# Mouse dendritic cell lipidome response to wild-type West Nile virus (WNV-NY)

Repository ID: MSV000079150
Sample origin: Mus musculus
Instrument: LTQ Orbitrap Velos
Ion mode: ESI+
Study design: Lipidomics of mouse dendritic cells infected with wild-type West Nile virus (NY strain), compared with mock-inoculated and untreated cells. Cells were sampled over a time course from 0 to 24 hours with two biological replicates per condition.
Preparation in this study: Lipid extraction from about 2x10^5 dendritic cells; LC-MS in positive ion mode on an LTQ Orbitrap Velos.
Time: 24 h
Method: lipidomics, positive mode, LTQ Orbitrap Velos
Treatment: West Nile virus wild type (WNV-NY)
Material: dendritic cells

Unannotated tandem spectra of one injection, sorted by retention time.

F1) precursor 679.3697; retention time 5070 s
662.5825	100
661.6519	41
619.4568	35
357.2494	18
623.5951	17
643.4301	16
670.5254	15
469.2598	14
603.4772	13
312.2151	11
517.3339	10
536.5154	10
545.6421	10
373.4357	9
273.2905	8
358.2375	8
235.2399	7
335.1947	7
550.4647	7
637.8364	6
408.4144	6
565.1124	6
521.6075	6
644.5923	6
405.4963	6
567.3556	5
539.2042	5
395.4272	4
329.3268	4
549.0825	4
557.6516	4
547.1589	3
439.2828	3
430.0618	3

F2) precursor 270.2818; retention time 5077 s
158.1615	100
252.3065	25
253.3101	9
210.1430	8
159.0063	6
235.1967	5
212.2546	4
192.9576	3

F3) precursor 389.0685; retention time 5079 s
371.1995	100
372.1598	51
137.1442	13
360.2705	9
331.1718	9
122.1096	8
262.9080	6
165.1495	6
276.1864	6
357.2144	6
279.2173	5
370.3932	5
249.2823	5
198.1848	5
345.2932	4
314.2739	4
210.0901	4
343.0442	4
107.9158	4
359.0503	4
332.1773	4
259.2802	4

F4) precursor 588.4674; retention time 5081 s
570.5790	100
571.5857	99
514.3529	28
554.5070	26
546.8369	24
370.3081	24
142.1298	23
553.5083	21
484.1466	19
493.3457	17
254.1749	16
448.2359	15
214.1810	15
513.2791	14
510.5823	14
441.4952	14
501.1844	14
475.2377	13
271.2321	12
185.0860	12
307.3479	12
283.2891	12
242.2095	10
473.3053	10
371.2584	10
544.5695	10
512.5156	9
434.1376	9
545.1837	9
345.2920	9
559.1823	8
231.8008	8
268.9491	8
188.1255	8
195.1420	8
333.2501	7

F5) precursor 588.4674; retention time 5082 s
570.5151	100
571.6525	72
528.4061	49
461.8174	38
491.4479	35
542.1641	31
530.5070	30
305.1353	27
283.3468	26
301.0359	24
526.0690	23
529.4026	22
488.4485	21
307.2241	21
476.7109	21
321.1664	20
492.5769	20
128.1025	19
370.2903	19
536.2393	19
557.5365	16
469.4575	15
260.1684	15
189.2361	15
198.1295	13
470.2579	13
524.9548	13
471.3040	12
315.3939	12
554.7205	12
308.3293	12
393.9673	12
400.2822	11
479.0679	11
547.3505	11
309.2893	11

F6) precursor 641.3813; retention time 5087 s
195.0337	100
624.4852	71
623.8031	37
283.2923	23
606.5126	15
622.8580	15
195.7713	14
599.2719	14
447.3287	13
415.5034	12
585.5696	12
284.2568	11
583.3918	11
475.4454	11
297.0919	10
567.2789	10
511.3010	10
564.6587	10
495.2961	9
293.2843	8
581.5100	8
341.2068	8
530.3561	8
615.2535	8
493.6000	8
575.3820	7
513.3489	7
625.1968	7
211.1854	6
543.5527	5
340.0726	5
356.1548	5
322.2128	5
527.6334	5
327.2312	4
486.6633	4

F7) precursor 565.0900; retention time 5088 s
509.1714	100
371.0693	28
309.3185	23
281.2583	19
547.6420	16
299.2920	10
335.1755	9
548.4454	8
271.2673	7
282.1863	5
310.3509	5
279.1297	5
453.2199	4
241.2489	4
327.3950	4
215.2138	4
377.1812	3

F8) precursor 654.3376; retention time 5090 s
637.3726	100
636.3820	17
598.2941	6
599.2872	4
597.4075	3

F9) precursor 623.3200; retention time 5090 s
623.3206	100
434.1601	57
117.0109	54
435.1620	34
433.1566	29
147.1178	22
272.2104	15
223.0535	15
244.9989	15
314.9250	14
271.2080	14
429.0674	12
280.1205	12
216.1479	12
224.0574	10
378.1005	10
511.1968	10
273.2124	9
148.1215	9
279.1173	9
377.0931	8
215.0848	8
361.0998	8
215.1444	7
147.0217	7
321.0289	7
165.0318	7
455.1196	6
295.1136	6
159.0212	6
322.0335	6
510.1952	5
336.1761	5
281.1226	5
491.7805	4
244.1794	4

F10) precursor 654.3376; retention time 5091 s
637.3512	100
636.5298	13
638.0965	4
578.4976	3

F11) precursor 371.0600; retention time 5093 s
195.0378	100
329.0101	14
116.9690	13
310.9994	11
268.9521	8
371.0574	8
353.0469	5

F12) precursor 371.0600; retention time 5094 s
328.9666	100
194.9922	21
353.0311	18
259.0995	15
355.0700	13
310.9631	11
294.9832	9
241.1686	6
128.9859	4
147.0555	4
268.9871	3

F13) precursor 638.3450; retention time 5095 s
582.2509	100
526.1873	27
581.2477	13
525.1851	10
393.0901	9
394.0934	7
337.0265	4

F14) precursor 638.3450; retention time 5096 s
582.2811	100
581.4018	19
621.5107	11
583.3820	5
526.2935	4
620.8585	4

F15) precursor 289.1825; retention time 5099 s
174.9160	100
172.9730	76
116.9098	28
121.0294	20
144.9413	16
106.0871	15
173.9734	12
125.0006	11
162.9744	10
271.2061	8
175.9161	8
155.9316	7
132.9042	7
224.9676	7
113.9599	6
256.9381	6
102.0865	6

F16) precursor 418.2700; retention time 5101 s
401.3826	100
400.3366	93
362.1992	92
358.1785	72
360.2462	52
165.9844	46
251.1225	32
233.0845	31
383.3963	31
395.7662	28
305.0332	28
125.9479	25
306.1030	25
256.1143	22
135.0159	21
237.2248	20
372.2957	19
185.1852	18
354.1125	17
138.0430	16
242.1156	16
222.0959	16
219.0952	15
261.2615	15
182.2003	14
95.0824	14
128.0140	13
165.1724	12
341.1227	12
332.2438	11
258.2618	10
384.4221	9
388.2070	9
359.2439	5
131.0355	5

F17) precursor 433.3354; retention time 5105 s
275.1101	100
320.8938	55
289.2583	54
322.9223	43
127.0843	41
293.2391	20
99.0571	18
307.2866	18
377.1445	14
149.0892	14
416.3747	12
415.3607	11
319.0344	10
211.0970	9
209.0432	5
322.0550	4
373.3217	4
323.9463	3

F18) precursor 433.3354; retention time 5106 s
289.0681	100
275.1240	88
141.0781	65
320.9266	62
322.9452	54
127.0494	44
307.2567	31
293.2314	24
149.0326	22
210.9917	14
416.3825	12
415.3472	11
377.1556	11
208.9706	10
318.8719	9
323.9905	6
321.9243	6
345.1161	4
271.9958	4

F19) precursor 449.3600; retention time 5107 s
291.1017	100
290.1582	84
142.0957	72
141.1254	68
308.2240	38
309.2006	31
289.2248	29
431.4651	27
99.1147	24
143.1400	20
86.1055	19
148.9501	6
265.2293	6
413.4166	6
149.8317	6
150.9126	5
393.1372	5
420.4706	5
277.2660	4
307.0587	4
361.3843	4
387.3301	4
169.1245	4
408.4366	4
429.0054	3

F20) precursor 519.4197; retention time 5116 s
519.4246	100
501.4631	47
502.4559	40
459.4076	22
475.3127	21
443.3084	19
281.2378	19
139.0884	15
391.4601	14
484.3941	13
379.4153	12
388.1307	12
477.4130	12
225.1456	11
285.3329	9
151.0643	9
438.6592	9
325.2330	8
461.0956	8
279.2540	8
458.5490	7
283.1693	7
503.2485	7
123.0978	7
293.2848	7
463.8293	7
364.2789	7
445.4756	6
265.2234	6
357.6522	6
335.1841	6
371.2043	6
334.3952	6
352.0510	6
460.3983	6
345.2771	6

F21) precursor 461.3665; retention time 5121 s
289.1428	100
303.1133	97
141.1600	83
155.1709	63
307.1716	50
85.0987	40
99.1330	36
321.2149	23
443.4535	11
444.3503	10
149.0359	8
83.0803	6
97.1145	6
288.3460	6
167.1697	4
425.2849	3
405.1265	3
419.3428	3

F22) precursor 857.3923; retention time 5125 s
194.9848	100
821.9227	69
839.8678	62
824.0454	55
741.8601	55
629.3700	52
745.5508	52
797.6189	52
757.9495	50
849.2135	49
265.1722	46
237.0315	44
397.1037	42
727.7180	40
772.6310	36
491.3416	30
588.5671	30
219.1756	30
353.1830	28
601.7665	27
659.2421	27
827.8319	27
665.4510	25
609.2957	24
794.9841	23
392.3411	20
792.8000	20
656.6653	20
519.8635	18
838.8267	18
702.6460	17
800.2207	17
755.9132	16
631.2090	16
213.0514	15
573.6049	15

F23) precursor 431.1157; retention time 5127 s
98.9850	100
413.0797	47
316.9283	20
208.9547	18
361.0283	11
195.0381	8
210.9523	8
375.1701	6
240.1469	5
311.2944	5
359.0389	4
170.8073	4
411.9059	3
276.3170	3
149.9791	3

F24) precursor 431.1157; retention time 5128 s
413.1976	100
237.0150	92
320.9154	75
318.9463	57
375.0971	43
414.2057	25
209.0294	17
343.0606	12
307.3721	11
297.3684	6
403.3419	5
357.2244	5
422.3155	5
371.1992	5
395.3965	4
210.9899	4
353.2005	4
319.7113	3
177.1631	3
387.2815	3
179.1189	3

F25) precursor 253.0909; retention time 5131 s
193.0518	100
210.9921	69
235.1888	65
195.1216	30
197.1393	19
236.1753	11
221.2462	9
225.0992	8
175.0954	6
108.9874	5
167.1887	4
151.1120	4
147.1573	4
183.1715	4
209.1261	3
181.1312	3

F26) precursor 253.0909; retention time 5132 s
192.9515	100
210.9976	57
235.1682	41
195.0431	28
197.0731	11
179.1868	9
175.0500	9
151.0815	7
207.2241	6
133.0941	6
169.0534	5
225.1603	5
236.1326	5
148.9651	5
210.1188	4
196.1324	4
177.0839	4
98.9028	3
165.1192	3
111.1132	3

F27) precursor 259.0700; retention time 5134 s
227.1255	100
241.2277	85
175.1592	46
203.2379	41
217.1019	30
213.1346	27
199.1754	23
240.2607	17
196.2093	14
231.1801	12
170.7877	12
113.0339	11
242.0961	11
177.1580	11
200.0865	10
129.1669	9
236.2460	8
163.1435	7
179.1374	7
191.1987	6
161.1158	5
95.1044	4

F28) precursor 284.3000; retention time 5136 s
267.2263	100
249.2893	52
266.1988	29
158.2030	18
248.1815	15
247.2044	7
214.2080	6
224.2204	4
96.1044	4
137.1306	3

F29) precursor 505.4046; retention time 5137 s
488.3885	100
487.4037	36
455.3596	7
420.2925	6
496.6007	6
471.7565	5
489.3626	4
255.1175	4
283.1564	4
281.1970	3
497.4480	3
217.2436	3
412.1996	3
335.1816	3
243.2904	3
395.3210	3
139.1491	3
463.2112	3

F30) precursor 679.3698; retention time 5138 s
661.6335	100
662.5075	97
623.4692	38
622.3702	25
255.2286	22
423.2853	19
619.4683	18
621.6752	18
643.5647	15
649.5496	13
348.1763	12
645.5355	12
577.6287	11
535.7060	10
435.4319	10
521.5461	9
565.6614	9
556.5382	9
287.9389	9
550.5664	8
443.2800	7
466.9113	7
618.5903	7
473.3702	7
491.4052	7
433.5091	7
469.2793	6
567.1970	6
476.3992	6
368.4135	6
663.3473	6
395.2419	5
445.4408	5
485.4514	5
547.2972	5
163.0089	5

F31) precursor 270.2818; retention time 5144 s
158.1525	100
270.2813	47
252.1834	31
234.1787	9
210.1104	9
253.2066	6
242.1969	5
168.0759	4
144.1132	4
214.1703	4
195.1111	4

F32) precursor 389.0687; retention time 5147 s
371.1161	100
372.3270	45
333.3287	14
137.1418	12
332.1616	9
329.2465	7
277.1816	6
255.3075	6
345.3570	5
342.2445	5
361.2571	5
299.1016	5
375.4089	5
134.0138	4
347.3209	4
301.3637	4
294.2877	4
247.2265	4
373.0420	4
324.3999	4
328.2248	4
177.1889	4
175.1738	4
122.0974	3
145.1749	3
116.9401	3
109.1251	3
325.3633	3

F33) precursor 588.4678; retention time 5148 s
588.4749	100
570.4143	46
571.3231	40
142.1018	26
552.3328	11
554.4551	11
500.3629	11
360.2610	8
579.0231	7
474.9679	7
528.9455	7
543.4669	7
404.4073	6
487.0526	6
553.4829	6
436.4076	5
309.2838	5
297.2503	5
442.3671	5
572.1537	5
179.1804	5
538.5162	5
376.3454	4
490.5119	4
467.1697	4
463.0155	4
555.4149	4
485.4353	4
461.3684	4
333.3644	4
283.2676	4
252.0700	4
440.4986	4
568.5067	4
353.3545	3
401.2485	3

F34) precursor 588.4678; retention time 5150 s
571.6161	100
570.5834	63
530.4885	42
367.2294	29
370.1917	28
580.1442	26
511.4235	23
559.3254	22
364.3415	19
227.0214	18
502.8314	17
528.6989	14
326.1616	14
553.5039	14
502.1655	14
329.3275	12
552.5633	12
438.4412	11
365.2808	11
539.8361	11
191.1887	11
514.7213	10
484.3113	10
128.0871	10
501.3463	10
471.3804	10
197.1857	10
464.4278	9
419.4233	9
163.1074	9
476.4780	9
299.3196	8
311.2046	8
453.8802	8
524.2113	8
441.4005	7

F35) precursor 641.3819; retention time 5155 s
195.0201	100
624.4551	70
623.4291	52
581.1884	40
283.1838	19
585.5669	13
311.3835	13
359.2325	12
255.0498	11
557.4369	11
607.6379	10
583.6522	10
589.4122	9
521.5674	9
625.3033	9
331.2884	8
581.8196	8
632.8021	8
564.4424	8
258.8437	8
482.7768	7
397.1182	6
229.2122	6
597.6935	6
549.2883	5
275.2674	5
321.3447	5
419.4628	5
441.3525	5
356.9287	5
613.7899	5
632.1501	5
336.2018	5
595.8102	5
605.8757	4
486.2521	4

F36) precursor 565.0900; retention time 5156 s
509.2608	100
371.1502	49
547.2947	17
335.1702	16
548.2858	14
299.3247	10
310.3391	8
282.3009	7
508.4674	5
215.1949	5
295.2274	5
506.4025	5
278.9423	4
271.2247	4
505.4028	4
453.3760	4
311.3881	3
510.6773	3

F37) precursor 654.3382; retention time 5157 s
637.3387	100
636.0412	5
599.4806	4
598.4599	3

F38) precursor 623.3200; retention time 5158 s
623.3224	100
434.1605	71
117.0110	64
435.1638	40
433.1577	27
147.1180	23
223.0531	22
272.2112	21
244.9994	21
511.1938	18
314.9250	17
429.0709	13
165.0324	13
280.1212	13
273.2130	12
215.1451	12
454.1237	11
417.1659	11
224.0555	11
455.1335	10
159.0226	10
377.0959	10
361.1015	10
279.1161	10
271.2085	10
148.1219	9
321.0327	8
378.0994	8
216.1480	8
510.1892	7
147.0218	7
322.0374	6
564.4565	6
617.0702	6
479.2978	5
149.1258	5

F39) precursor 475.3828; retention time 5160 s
303.1429	100
457.4454	79
307.1927	75
289.1154	72
405.7555	62
317.3289	57
419.2293	48
237.1919	47
321.2241	37
401.3360	35
458.3704	33
432.3706	30
363.3869	25
239.1984	24
335.2817	21
242.1946	20
149.0385	20
112.8724	19
251.2541	17
418.4432	17
211.2619	17
123.0888	16
169.2022	15
434.3828	15
413.2603	15
340.1948	15
277.2700	14
197.1782	14
347.4281	13
255.1103	13
238.2194	13
414.0547	13
290.1823	13
359.6553	13
417.3680	13
361.3786	12

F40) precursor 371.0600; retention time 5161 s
195.0377	100
329.0098	15
116.9690	14
310.9992	11
371.0572	8
268.9521	8
353.0467	5
159.0163	3
